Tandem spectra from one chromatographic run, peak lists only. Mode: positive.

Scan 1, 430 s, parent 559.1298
<peaks>
105.0452 / 2
148.0940 / 1
505.3794 / 2
507.3914 / 3
513.2621 / 2
539.2338 / 3
556.4614 / 2
557.2531 / 22
557.4528 / 3
559.1288 / 100
</peaks>

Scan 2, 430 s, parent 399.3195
<peaks>
117.9324 / 6
173.0763 / 100
174.0796 / 15
175.0921 / 29
191.0886 / 87
192.0935 / 8
213.1102 / 7
241.1423 / 10
381.3091 / 23
399.3236 / 6
</peaks>

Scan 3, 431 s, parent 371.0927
<peaks>
73.0168 / 25
91.0271 / 17
149.0222 / 24
266.9860 / 52
267.9878 / 19
268.9657 / 27
284.9975 / 100
285.9975 / 33
286.9955 / 18
299.0508 / 69
</peaks>

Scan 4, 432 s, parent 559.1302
<peaks>
105.0443 / 1
148.0938 / 1
357.0659 / 1
507.3971 / 2
556.4559 / 4
556.5191 / 2
557.2493 / 12
557.4453 / 1
557.4788 / 2
559.1288 / 100
</peaks>

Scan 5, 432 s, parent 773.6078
<peaks>
116.0447 / 5
184.0532 / 2
194.9837 / 1
380.3088 / 25
381.3099 / 6
439.3861 / 5
440.3866 / 1
755.5989 / 7
756.5964 / 4
773.6071 / 100
</peaks>

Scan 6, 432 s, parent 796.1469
<peaks>
184.0545 / 17
350.9219 / 14
352.9172 / 10
427.8437 / 13
429.8414 / 100
430.8442 / 14
431.8408 / 98
432.8424 / 14
433.8463 / 38
434.8434 / 6
</peaks>

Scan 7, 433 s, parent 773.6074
<peaks>
116.0451 / 5
184.0538 / 3
378.2974 / 2
380.3084 / 32
381.3125 / 8
439.3837 / 8
440.3872 / 3
755.5950 / 7
756.6001 / 3
773.6080 / 100
</peaks>

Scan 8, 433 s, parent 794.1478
<peaks>
184.0542 / 17
348.9250 / 5
350.9225 / 15
352.9193 / 7
427.8427 / 36
429.8425 / 100
430.8463 / 18
431.8422 / 89
432.8441 / 8
433.8448 / 33
</peaks>

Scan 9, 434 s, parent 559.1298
<peaks>
105.0415 / 11
159.0961 / 5
184.8717 / 5
344.3135 / 7
507.3914 / 6
556.4530 / 19
557.2518 / 12
557.4079 / 5
557.4584 / 14
559.1309 / 100
</peaks>

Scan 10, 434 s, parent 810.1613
<peaks>
184.0534 / 15
348.9211 / 8
350.9179 / 12
427.8427 / 11
429.8412 / 95
430.8452 / 10
431.8406 / 100
432.8400 / 10
433.8383 / 25
808.1675 / 10
</peaks>

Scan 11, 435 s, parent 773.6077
<peaks>
116.0450 / 5
184.0529 / 4
380.3087 / 32
381.3113 / 9
439.3843 / 7
440.3827 / 2
635.5015 / 3
755.5953 / 7
756.5977 / 4
773.6062 / 100
</peaks>

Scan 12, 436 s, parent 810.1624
<peaks>
350.9192 / 14
352.9160 / 7
427.8388 / 9
429.8414 / 100
430.8445 / 16
431.8393 / 88
432.8428 / 12
433.8424 / 31
808.1624 / 9
810.1643 / 11
</peaks>

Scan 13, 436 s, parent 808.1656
<peaks>
348.9224 / 7
350.9198 / 11
352.9169 / 5
427.8431 / 37
429.8415 / 100
430.8442 / 16
431.8399 / 84
432.8428 / 10
433.8438 / 19
808.1680 / 9
</peaks>

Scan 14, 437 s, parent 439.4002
<peaks>
105.0433 / 4
106.0444 / 2
128.9295 / 2
188.0882 / 2
229.1298 / 2
335.3337 / 2
369.3211 / 10
436.3876 / 4
437.3973 / 4
439.4007 / 100
</peaks>

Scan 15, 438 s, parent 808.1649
<peaks>
348.9217 / 8
350.9197 / 14
352.9180 / 8
427.8426 / 30
429.8406 / 100
430.8443 / 14
431.8401 / 98
432.8442 / 11
433.8431 / 20
808.1629 / 9
</peaks>

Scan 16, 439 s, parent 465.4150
<peaks>
119.0614 / 3
140.1191 / 4
177.1312 / 4
208.0124 / 4
225.0261 / 4
299.0510 / 7
334.3431 / 6
462.4015 / 5
463.4033 / 6
465.4175 / 100
</peaks>

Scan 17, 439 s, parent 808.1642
<peaks>
348.9230 / 9
350.9192 / 13
352.9194 / 7
427.8438 / 36
429.8420 / 100
430.8449 / 13
431.8402 / 94
432.8451 / 12
433.8445 / 24
808.1628 / 7
</peaks>

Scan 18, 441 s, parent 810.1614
<peaks>
184.0549 / 9
350.9197 / 19
352.9196 / 9
427.8448 / 9
429.8413 / 100
430.8455 / 13
431.8403 / 94
432.8435 / 15
433.8419 / 31
808.1636 / 8
</peaks>

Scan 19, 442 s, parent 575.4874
<peaks>
83.0556 / 28
95.0578 / 22
97.0726 / 46
109.0744 / 24
111.0903 / 48
123.0909 / 24
137.1072 / 19
389.4065 / 32
407.4163 / 100
408.4191 / 19
</peaks>

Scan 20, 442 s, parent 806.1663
<peaks>
348.9224 / 6
350.9199 / 11
401.8485 / 5
427.8438 / 36
428.8475 / 6
429.8415 / 100
430.8476 / 7
431.8408 / 65
432.8446 / 6
433.8541 / 12
</peaks>

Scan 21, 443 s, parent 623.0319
<peaks>
331.9436 / 9
393.9636 / 17
413.9708 / 12
415.9656 / 12
455.9818 / 15
475.9902 / 17
477.9856 / 29
540.0037 / 82
558.0138 / 28
623.0311 / 100
</peaks>

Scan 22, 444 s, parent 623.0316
<peaks>
331.9447 / 9
393.9642 / 19
413.9709 / 13
415.9666 / 11
455.9822 / 17
475.9894 / 20
477.9854 / 33
540.0042 / 86
558.0150 / 31
623.0312 / 100
</peaks>

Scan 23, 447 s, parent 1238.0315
<peaks>
111.0908 / 23
389.4068 / 33
390.4115 / 16
407.4185 / 100
408.4218 / 46
425.4278 / 17
443.4396 / 84
444.4488 / 20
641.4977 / 87
642.4979 / 28
</peaks>

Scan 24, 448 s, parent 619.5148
<peaks>
331.9438 / 11
393.9634 / 18
407.4184 / 11
413.9707 / 14
415.9666 / 14
455.9827 / 18
475.9907 / 19
477.9858 / 39
540.0040 / 100
558.0158 / 30
</peaks>

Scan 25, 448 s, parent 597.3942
<peaks>
119.0604 / 39
145.0800 / 28
147.0947 / 100
157.0786 / 26
171.0964 / 26
173.1132 / 34
197.1137 / 28
494.1469 / 33
568.1924 / 58
570.1873 / 31
</peaks>

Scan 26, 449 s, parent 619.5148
<peaks>
331.9453 / 11
393.9641 / 22
413.9706 / 12
415.9668 / 15
455.9831 / 18
475.9895 / 22
477.9860 / 38
540.0039 / 100
541.0048 / 9
558.0147 / 35
</peaks>

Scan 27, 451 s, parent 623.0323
<peaks>
393.9644 / 17
413.9707 / 12
415.9662 / 11
455.9823 / 15
475.9890 / 16
477.9856 / 29
540.0043 / 81
541.0067 / 9
558.0148 / 26
623.0322 / 100
</peaks>

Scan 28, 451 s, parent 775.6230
<peaks>
116.0455 / 6
184.0532 / 11
380.3086 / 35
381.3111 / 9
439.3858 / 7
635.4954 / 5
757.6142 / 11
758.6169 / 5
773.6082 / 34
775.6230 / 100
</peaks>

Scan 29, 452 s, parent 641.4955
<peaks>
235.1278 / 3
264.2536 / 3
346.7872 / 3
465.4278 / 4
502.4993 / 5
520.5057 / 6
625.2219 / 2
639.4026 / 2
639.4834 / 44
641.4971 / 100
</peaks>

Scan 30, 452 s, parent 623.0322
<peaks>
331.9448 / 10
393.9651 / 18
413.9693 / 12
415.9668 / 11
455.9826 / 15
475.9907 / 19
477.9863 / 32
540.0038 / 86
558.0156 / 27
623.0323 / 100
</peaks>

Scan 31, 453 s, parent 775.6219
<peaks>
116.0450 / 4
184.0541 / 6
380.3079 / 26
381.3108 / 8
439.3852 / 5
440.3851 / 2
757.6111 / 8
758.6146 / 3
773.6063 / 10
775.6226 / 100
</peaks>

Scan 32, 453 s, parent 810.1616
<peaks>
184.0552 / 12
350.9181 / 12
352.9192 / 7
427.8437 / 13
429.8412 / 97
430.8459 / 11
431.8410 / 100
432.8466 / 13
433.8432 / 29
810.1669 / 6
</peaks>

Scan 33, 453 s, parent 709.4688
<peaks>
282.2659 / 3
300.2751 / 1
526.4792 / 6
527.4842 / 2
544.4944 / 1
545.4930 / 1
706.4979 / 1
707.1685 / 2
707.4686 / 1
709.4667 / 100
</peaks>

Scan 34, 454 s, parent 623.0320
<peaks>
331.9436 / 10
393.9638 / 19
413.9706 / 13
415.9669 / 12
455.9813 / 17
475.9891 / 18
477.9856 / 34
540.0033 / 83
558.0146 / 31
623.0319 / 100
</peaks>

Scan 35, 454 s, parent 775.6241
<peaks>
116.0442 / 4
184.0542 / 4
380.3084 / 28
381.3114 / 8
439.3841 / 6
440.3888 / 3
757.6117 / 7
758.6127 / 4
773.6089 / 5
775.6219 / 100
</peaks>

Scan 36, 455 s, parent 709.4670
<peaks>
264.2577 / 2
282.2652 / 6
283.2674 / 2
300.2754 / 2
508.4701 / 2
526.4821 / 11
527.4826 / 4
544.4932 / 4
545.4954 / 2
709.4669 / 100
</peaks>

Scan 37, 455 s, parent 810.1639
<peaks>
184.0536 / 12
348.9223 / 8
350.9207 / 19
427.8416 / 11
429.8414 / 100
430.8438 / 14
431.8412 / 99
432.8470 / 16
433.8440 / 35
435.8530 / 7
</peaks>

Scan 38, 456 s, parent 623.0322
<peaks>
393.9637 / 19
413.9709 / 12
415.9664 / 11
455.9832 / 15
475.9893 / 19
477.9849 / 31
540.0043 / 83
541.0052 / 10
558.0145 / 26
623.0319 / 100
</peaks>

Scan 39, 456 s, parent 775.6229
<peaks>
116.0452 / 4
184.0537 / 3
380.3088 / 29
381.3124 / 7
439.3863 / 7
635.4981 / 5
757.6115 / 6
758.6118 / 4
773.6081 / 3
775.6235 / 100
</peaks>

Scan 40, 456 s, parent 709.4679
<peaks>
282.2678 / 10
526.4793 / 13
527.4857 / 6
544.4906 / 5
585.4154 / 10
586.4177 / 4
707.1722 / 5
707.5167 / 3
707.5636 / 3
709.4669 / 100
</peaks>

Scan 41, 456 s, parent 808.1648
<peaks>
184.0529 / 8
348.9243 / 7
350.9203 / 16
427.8427 / 37
429.8415 / 93
430.8452 / 13
431.8408 / 100
432.8434 / 14
433.8456 / 24
585.4061 / 7
</peaks>

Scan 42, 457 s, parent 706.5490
<peaks>
189.1451 / 19
282.2632 / 58
300.2814 / 31
508.4647 / 18
526.4830 / 100
527.4790 / 30
544.4810 / 39
585.4159 / 73
703.4974 / 30
706.5564 / 27
</peaks>

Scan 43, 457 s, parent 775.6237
<peaks>
116.0454 / 5
380.3087 / 38
381.3123 / 9
439.3843 / 9
635.4980 / 9
636.5022 / 3
757.6136 / 4
758.6115 / 4
773.6042 / 4
775.6225 / 100
</peaks>

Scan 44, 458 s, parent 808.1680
<peaks>
184.0530 / 7
348.9208 / 10
350.9195 / 10
427.8449 / 40
429.8409 / 100
430.8426 / 13
431.8406 / 91
432.8420 / 9
433.8447 / 27
585.4164 / 9
</peaks>

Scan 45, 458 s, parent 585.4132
<peaks>
107.0579 / 7
109.0756 / 7
184.8719 / 7
259.0673 / 27
558.0137 / 25
582.4677 / 10
582.5483 / 5
583.4139 / 65
583.4899 / 6
585.4108 / 100
</peaks>

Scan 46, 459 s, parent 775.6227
<peaks>
116.0451 / 5
184.0540 / 6
380.3086 / 32
381.3129 / 12
439.3842 / 9
635.5018 / 13
636.5012 / 5
757.6091 / 6
773.6100 / 7
775.6227 / 100
</peaks>

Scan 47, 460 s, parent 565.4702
<peaks>
105.0422 / 13
205.1422 / 5
344.3217 / 33
345.3288 / 5
509.4086 / 100
510.4128 / 42
511.4155 / 9
562.4611 / 16
563.4692 / 13
565.4714 / 11
</peaks>

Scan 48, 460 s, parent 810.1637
<peaks>
184.0536 / 27
350.9203 / 16
352.9183 / 8
427.8485 / 9
429.8420 / 100
430.8469 / 15
431.8403 / 89
432.8423 / 16
433.8409 / 34
810.1649 / 8
</peaks>

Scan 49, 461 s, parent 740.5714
<peaks>
243.1965 / 40
260.2245 / 100
261.2256 / 19
278.2322 / 16
300.2769 / 18
364.3130 / 11
396.3407 / 18
542.4923 / 29
543.4927 / 8
560.5015 / 22
</peaks>

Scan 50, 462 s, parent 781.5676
<peaks>
184.0565 / 13
185.0225 / 8
343.1231 / 10
497.3030 / 8
569.3238 / 14
777.6316 / 22
778.5513 / 19
778.6310 / 32
779.5511 / 20
781.5674 / 100
</peaks>

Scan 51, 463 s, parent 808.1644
<peaks>
184.0548 / 12
348.9187 / 7
350.9207 / 23
427.8427 / 33
429.8409 / 100
430.8432 / 10
431.8396 / 83
433.8412 / 11
435.8523 / 8
806.5756 / 7
</peaks>

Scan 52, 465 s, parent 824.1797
<peaks>
184.0538 / 8
348.9206 / 8
350.9204 / 14
427.8439 / 10
429.8415 / 100
430.8452 / 10
431.8421 / 94
432.8455 / 11
433.8436 / 28
435.8557 / 5
</peaks>

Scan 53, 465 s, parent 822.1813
<peaks>
184.0549 / 5
348.9205 / 7
350.9194 / 17
352.9198 / 7
427.8437 / 41
429.8419 / 100
430.8475 / 12
431.8404 / 96
432.8466 / 11
433.8482 / 28
</peaks>

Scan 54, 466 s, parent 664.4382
<peaks>
109.0779 / 1
133.0623 / 1
320.8627 / 1
433.4365 / 2
597.4169 / 1
622.0229 / 5
661.4766 / 2
661.5329 / 1
662.4721 / 3
664.4380 / 100
</peaks>

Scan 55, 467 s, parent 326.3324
<peaks>
88.0494 / 2
102.0648 / 3
158.1328 / 4
184.8720 / 2
256.2496 / 60
257.2556 / 8
285.2694 / 2
326.3315 / 100
</peaks>

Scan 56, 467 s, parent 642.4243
<peaks>
133.0629 / 2
177.0931 / 1
518.4886 / 1
519.4933 / 1
520.5077 / 2
639.3737 / 1
639.4427 / 1
639.5062 / 1
640.5110 / 1
642.4243 / 100
</peaks>

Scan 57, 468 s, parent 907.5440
<peaks>
355.0617 / 1
359.0214 / 1
429.0876 / 1
631.2584 / 1
651.3031 / 2
652.2947 / 1
659.3598 / 7
660.3683 / 2
851.5532 / 1
907.5434 / 100
</peaks>

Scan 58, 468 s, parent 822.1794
<peaks>
184.0556 / 4
348.9214 / 5
350.9210 / 12
352.9187 / 6
427.8430 / 38
429.8413 / 91
430.8451 / 11
431.8409 / 100
432.8456 / 8
433.8458 / 27
</peaks>

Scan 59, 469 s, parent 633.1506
<peaks>
225.0276 / 1
226.0245 / 1
286.9956 / 1
356.0558 / 1
357.0626 / 2
598.3992 / 1
630.4706 / 1
630.5123 / 1
631.5128 / 1
633.1509 / 100
</peaks>

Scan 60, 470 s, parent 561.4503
<peaks>
105.0425 / 27
133.0780 / 28
313.2632 / 52
501.4360 / 34
502.4419 / 100
503.4394 / 21
558.4881 / 47
559.1310 / 40
559.4643 / 27
559.5151 / 36
</peaks>

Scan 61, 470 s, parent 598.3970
<peaks>
133.0639 / 2
145.0794 / 2
157.0788 / 2
161.1115 / 1
255.1970 / 2
272.2421 / 2
273.2100 / 3
290.2166 / 2
596.5050 / 2
598.3964 / 100
</peaks>

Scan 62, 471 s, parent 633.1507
<peaks>
105.0429 / 7
133.0757 / 3
165.1041 / 3
185.8685 / 2
294.8478 / 3
598.4031 / 4
598.9107 / 3
630.4713 / 6
631.4730 / 6
633.1513 / 100
</peaks>

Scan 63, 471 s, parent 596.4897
<peaks>
138.0692 / 54
145.0790 / 60
147.0950 / 69
157.0784 / 57
173.0748 / 56
255.1975 / 100
272.2370 / 75
273.2098 / 70
537.4473 / 70
596.4984 / 55
</peaks>

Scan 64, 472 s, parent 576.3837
<peaks>
144.0541 / 1
157.0762 / 1
177.0933 / 1
544.4754 / 1
573.4016 / 1
573.4933 / 1
573.5209 / 1
574.4681 / 2
574.5115 / 3
576.3837 / 100
</peaks>

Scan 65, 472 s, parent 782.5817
<peaks>
184.0546 / 10
474.3764 / 15
475.3806 / 8
512.3166 / 7
750.5562 / 44
751.5580 / 19
752.5612 / 4
779.5493 / 4
780.5638 / 19
782.5784 / 100
</peaks>

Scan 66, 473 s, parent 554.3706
<peaks>
89.0298 / 1
133.0629 / 2
300.2812 / 1
501.4403 / 8
502.4397 / 2
551.4341 / 1
551.4907 / 2
552.4601 / 2
552.5129 / 5
554.3693 / 100
</peaks>

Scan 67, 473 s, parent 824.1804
<peaks>
184.0551 / 5
350.9186 / 14
352.9194 / 8
427.8405 / 11
429.8413 / 100
430.8451 / 14
431.8405 / 88
432.8465 / 11
433.8407 / 34
599.4277 / 7
</peaks>

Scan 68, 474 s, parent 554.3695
<peaks>
133.0624 / 1
282.2682 / 1
300.2778 / 1
499.4297 / 1
501.4362 / 3
502.4387 / 1
551.4351 / 1
552.4691 / 2
552.5123 / 5
554.3698 / 100
</peaks>

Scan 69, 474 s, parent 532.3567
<peaks>
529.4589 / 3
530.4692 / 33
532.3558 / 100
</peaks>

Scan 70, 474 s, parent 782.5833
<peaks>
184.0594 / 2
474.3731 / 9
512.3235 / 2
750.5551 / 20
751.5578 / 11
752.5596 / 6
779.5518 / 3
779.6459 / 2
780.5713 / 5
782.5809 / 100
</peaks>

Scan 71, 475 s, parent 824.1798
<peaks>
350.9210 / 14
352.9193 / 6
427.8400 / 8
429.8414 / 100
430.8466 / 11
431.8400 / 93
432.8455 / 12
433.8406 / 29
434.8416 / 4
435.8531 / 4
</peaks>

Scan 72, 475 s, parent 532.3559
<peaks>
89.0307 / 1
133.0616 / 1
166.0675 / 1
255.1569 / 3
529.4606 / 4
530.4705 / 21
532.3557 / 100
</peaks>

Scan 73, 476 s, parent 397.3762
<peaks>
95.0574 / 41
109.0742 / 55
119.0596 / 39
133.0775 / 41
135.0933 / 69
147.0941 / 100
149.1099 / 40
161.1118 / 72
175.1286 / 36
397.3788 / 64
</peaks>

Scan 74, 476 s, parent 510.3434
<peaks>
133.0623 / 1
256.2499 / 1
467.3447 / 1
507.4709 / 1
507.8390 / 1
508.3306 / 1
508.3821 / 1
508.4492 / 9
508.5439 / 1
510.3417 / 100
</peaks>

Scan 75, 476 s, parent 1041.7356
<peaks>
158.9433 / 8
168.0790 / 5
239.0815 / 4
299.0518 / 5
488.9957 / 4
753.4681 / 4
1041.7340 / 100
</peaks>

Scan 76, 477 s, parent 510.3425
<peaks>
105.0427 / 1
173.1108 / 1
191.0888 / 1
256.2499 / 2
438.3632 / 2
468.3454 / 1
507.4338 / 2
507.4691 / 4
508.4475 / 23
510.3417 / 100
</peaks>

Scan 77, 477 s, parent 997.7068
<peaks>
162.8852 / 2
284.8064 / 3
420.7868 / 2
424.7400 / 2
587.1684 / 2
599.4214 / 4
745.5014 / 2
935.5820 / 2
936.5738 / 2
997.7104 / 100
</peaks>

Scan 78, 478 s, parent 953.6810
<peaks>
242.8347 / 1
782.5793 / 1
953.6810 / 100
</peaks>

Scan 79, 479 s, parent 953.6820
<peaks>
133.0621 / 1
464.3503 / 1
599.4383 / 1
782.5840 / 1
950.6948 / 1
951.5992 / 1
953.6808 / 100
</peaks>

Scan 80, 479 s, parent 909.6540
<peaks>
355.0645 / 1
359.0199 / 1
429.0830 / 1
431.0826 / 1
599.4288 / 3
600.4346 / 1
631.2547 / 1
657.3430 / 1
907.5477 / 1
909.6536 / 100
</peaks>

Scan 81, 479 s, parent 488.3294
<peaks>
109.0773 / 4
416.3986 / 4
417.3852 / 6
485.3288 / 4
485.4439 / 7
485.4766 / 7
486.1000 / 4
486.4174 / 11
486.4776 / 8
488.3273 / 100
</peaks>

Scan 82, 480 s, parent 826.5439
<peaks>
184.0542 / 100
185.0577 / 8
350.9231 / 6
429.8416 / 9
430.8435 / 6
431.8399 / 53
432.8424 / 7
433.8419 / 24
824.5942 / 7
826.5433 / 8
</peaks>

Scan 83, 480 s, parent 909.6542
<peaks>
299.0502 / 1
429.0808 / 3
430.0826 / 2
599.4288 / 3
600.4352 / 2
631.2524 / 4
631.3323 / 7
632.3268 / 2
681.3473 / 3
909.6527 / 100
</peaks>

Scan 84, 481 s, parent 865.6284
<peaks>
863.5847 / 1
865.6269 / 100
</peaks>

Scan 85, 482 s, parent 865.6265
<peaks>
184.8714 / 1
609.3276 / 1
862.5992 / 1
863.5610 / 1
865.6271 / 100
</peaks>

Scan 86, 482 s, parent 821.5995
<peaks>
184.0540 / 4
350.9197 / 1
427.8431 / 2
429.8413 / 4
431.8374 / 5
433.8486 / 1
818.6431 / 1
821.6010 / 100
</peaks>

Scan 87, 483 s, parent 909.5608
<peaks>
299.0516 / 3
355.0590 / 9
357.0528 / 2
429.0812 / 5
430.0844 / 2
599.4208 / 3
631.2519 / 5
631.3333 / 3
851.5651 / 3
909.5610 / 100
</peaks>

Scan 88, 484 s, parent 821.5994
<peaks>
184.0528 / 6
413.2579 / 1
427.8445 / 1
429.8433 / 5
431.8401 / 5
433.8367 / 1
474.1747 / 1
818.5460 / 1
819.5654 / 1
821.6006 / 100
</peaks>

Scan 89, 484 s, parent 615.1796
<peaks>
461.2329 / 7
505.2579 / 5
525.1288 / 4
527.1290 / 4
534.2616 / 9
585.1877 / 11
587.1840 / 8
612.5153 / 4
613.1799 / 100
615.1793 / 87
</peaks>

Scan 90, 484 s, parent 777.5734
<peaks>
184.0545 / 3
313.2655 / 1
380.3106 / 1
775.6285 / 2
777.5732 / 100
</peaks>

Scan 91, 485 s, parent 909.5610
<peaks>
313.2637 / 1
355.0614 / 1
429.0836 / 1
631.2573 / 1
653.3135 / 3
654.3177 / 1
659.3623 / 5
660.3687 / 2
747.5056 / 1
909.5602 / 100
</peaks>

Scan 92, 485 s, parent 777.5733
<peaks>
184.0535 / 5
313.2576 / 2
439.3909 / 1
681.4139 / 1
773.5350 / 1
774.5429 / 3
774.6063 / 1
775.5318 / 2
775.6159 / 3
777.5731 / 100
</peaks>

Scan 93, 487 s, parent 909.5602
<peaks>
313.2633 / 1
653.3163 / 3
654.3203 / 1
659.3626 / 7
660.3641 / 2
661.3673 / 1
747.5054 / 1
909.5602 / 100
</peaks>

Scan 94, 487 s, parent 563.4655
<peaks>
95.0572 / 5
109.0751 / 5
135.0932 / 13
149.1102 / 11
159.0963 / 5
215.1629 / 18
233.1745 / 19
307.2155 / 20
313.2628 / 100
314.2667 / 24
</peaks>

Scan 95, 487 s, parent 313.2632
<peaks>
67.0230 / 29
71.0544 / 21
79.0246 / 16
81.0405 / 20
85.0714 / 32
95.0572 / 47
109.0732 / 39
139.0867 / 16
257.2362 / 32
313.2620 / 100
</peaks>

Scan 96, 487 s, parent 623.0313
<peaks>
393.9642 / 15
413.9708 / 9
415.9672 / 12
455.9828 / 16
475.9892 / 17
477.9861 / 32
540.0037 / 79
541.0073 / 9
558.0142 / 25
623.0323 / 100
</peaks>

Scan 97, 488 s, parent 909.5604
<peaks>
313.2627 / 1
497.3075 / 1
653.3140 / 3
654.3207 / 1
659.3627 / 7
660.3660 / 3
747.5037 / 1
748.5084 / 1
909.5600 / 100
</peaks>

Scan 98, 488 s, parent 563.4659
<peaks>
121.0762 / 6
135.0930 / 14
149.1104 / 9
159.0963 / 6
215.1630 / 21
233.1748 / 18
239.2216 / 6
307.2160 / 20
313.2631 / 100
314.2663 / 25
</peaks>

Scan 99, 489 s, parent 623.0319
<peaks>
331.9439 / 9
393.9630 / 19
413.9705 / 12
415.9665 / 12
455.9820 / 16
475.9899 / 17
477.9842 / 32
540.0030 / 92
558.0162 / 27
623.0316 / 100
</peaks>

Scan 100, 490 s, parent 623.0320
<peaks>
393.9642 / 17
413.9706 / 13
415.9656 / 12
455.9831 / 18
475.9903 / 19
477.9854 / 30
540.0039 / 81
541.0049 / 10
558.0157 / 29
623.0314 / 100
</peaks>

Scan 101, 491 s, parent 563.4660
<peaks>
135.0929 / 13
159.0965 / 10
215.1627 / 14
233.1741 / 9
307.2151 / 16
310.3030 / 11
313.2630 / 100
314.2638 / 35
560.4805 / 15
561.4940 / 15
</peaks>

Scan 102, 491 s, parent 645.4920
<peaks>
262.2398 / 9
320.2445 / 6
476.3323 / 9
500.4807 / 12
502.4921 / 7
518.4901 / 15
520.5023 / 8
642.4986 / 9
643.5226 / 9
645.4931 / 100
</peaks>

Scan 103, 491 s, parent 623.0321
<peaks>
331.9443 / 10
393.9641 / 20
413.9710 / 11
415.9662 / 11
455.9826 / 15
475.9892 / 17
477.9866 / 33
540.0041 / 91
558.0149 / 29
623.0312 / 100
</peaks>

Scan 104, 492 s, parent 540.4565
<peaks>
105.0444 / 6
138.0693 / 6
156.0816 / 8
174.0913 / 6
184.8679 / 5
264.2544 / 7
522.4443 / 7
538.4388 / 7
538.4871 / 5
540.4557 / 100
</peaks>

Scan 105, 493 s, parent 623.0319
<peaks>
393.9645 / 21
413.9717 / 11
415.9674 / 10
455.9828 / 16
475.9893 / 20
477.9852 / 34
540.0039 / 87
541.0068 / 10
558.0138 / 29
623.0313 / 100
</peaks>

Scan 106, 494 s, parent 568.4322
<peaks>
105.0434 / 11
109.0735 / 5
133.0786 / 4
159.0954 / 5
282.2639 / 4
310.2971 / 5
565.4595 / 8
566.3981 / 4
566.4703 / 82
568.4327 / 100
</peaks>

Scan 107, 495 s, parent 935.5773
<peaks>
313.2633 / 1
659.2670 / 1
659.3630 / 5
660.3674 / 3
679.3340 / 2
680.3285 / 1
736.5205 / 1
773.5116 / 1
795.5073 / 1
935.5757 / 100
</peaks>

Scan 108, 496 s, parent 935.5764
<peaks>
313.2631 / 1
659.3618 / 8
660.3632 / 2
661.3643 / 1
679.3354 / 3
680.3347 / 1
773.5178 / 2
935.5763 / 100
</peaks>

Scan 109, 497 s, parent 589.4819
<peaks>
121.0762 / 9
147.0939 / 9
161.1117 / 16
175.1281 / 19
241.1805 / 32
259.1916 / 36
260.1945 / 9
313.2629 / 100
314.2679 / 21
333.2330 / 26
</peaks>

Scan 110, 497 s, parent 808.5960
<peaks>
161.1082 / 1
184.0540 / 3
249.2028 / 1
314.2954 / 2
736.5317 / 1
737.5435 / 6
787.5828 / 1
788.5859 / 1
806.5771 / 11
808.5967 / 100
</peaks>

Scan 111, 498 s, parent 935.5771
<peaks>
313.2608 / 1
314.2665 / 2
659.3602 / 6
660.3651 / 2
679.3313 / 5
680.3323 / 1
736.5327 / 1
737.5431 / 1
773.5279 / 2
935.5764 / 100
</peaks>

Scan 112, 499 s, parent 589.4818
<peaks>
161.1121 / 39
175.1266 / 19
241.1815 / 33
259.1919 / 46
285.2289 / 23
313.2633 / 100
314.2653 / 15
333.2322 / 27
586.4985 / 22
587.5438 / 34
</peaks>

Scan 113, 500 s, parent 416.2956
<peaks>
87.9925 / 28
105.0411 / 6
116.0274 / 100
117.0313 / 12
119.0563 / 5
148.0037 / 5
184.8689 / 9
332.2836 / 6
354.2091 / 5
416.2939 / 74
</peaks>

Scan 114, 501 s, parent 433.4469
<peaks>
90.9505 / 1
158.9390 / 1
184.8708 / 1
293.2826 / 7
294.2874 / 1
363.3650 / 12
364.3700 / 6
365.3737 / 1
431.2506 / 1
433.4457 / 100
</peaks>

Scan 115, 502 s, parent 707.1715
<peaks>
239.2210 / 2
274.2388 / 3
299.0527 / 2
300.0500 / 1
355.0670 / 2
356.0648 / 4
357.0575 / 5
359.0221 / 2
361.0163 / 2
707.1698 / 100
</peaks>

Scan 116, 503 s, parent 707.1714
<peaks>
257.2092 / 7
274.2398 / 10
313.2627 / 6
355.0615 / 5
356.0642 / 5
357.0632 / 7
570.4523 / 5
692.5447 / 6
703.5599 / 5
707.1683 / 100
</peaks>

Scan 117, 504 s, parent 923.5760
<peaks>
313.2643 / 4
552.2686 / 5
625.2206 / 4
642.2191 / 5
643.2266 / 6
659.3649 / 6
660.3725 / 5
667.3267 / 4
922.0111 / 5
923.5799 / 100
</peaks>

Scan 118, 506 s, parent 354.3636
<peaks>
87.0154 / 7
184.8708 / 7
215.0917 / 7
230.1301 / 8
284.2800 / 37
285.2849 / 13
310.3462 / 6
354.3651 / 100
</peaks>

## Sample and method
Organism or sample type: Cyanobacteria
Acquired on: maXis
Study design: Cyanobacteria crude extracts and solid-phase extraction (SPE) fractions were analysed by LC-MS/MS for molecular networking. The runs include extracts, fractions, pooled QC and methanol blanks, with no designed comparison between conditions.
Preparation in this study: Extracts and SPE fractions; UltiMate 3000 UPLC, Kinetex 1.7 um C18 column (50x2.1 mm), maXis Impact HD Q-TOF with ESI, Bruker.
Run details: method: C18 reversed phase, ESI, maXis Q-TOF
Dataset: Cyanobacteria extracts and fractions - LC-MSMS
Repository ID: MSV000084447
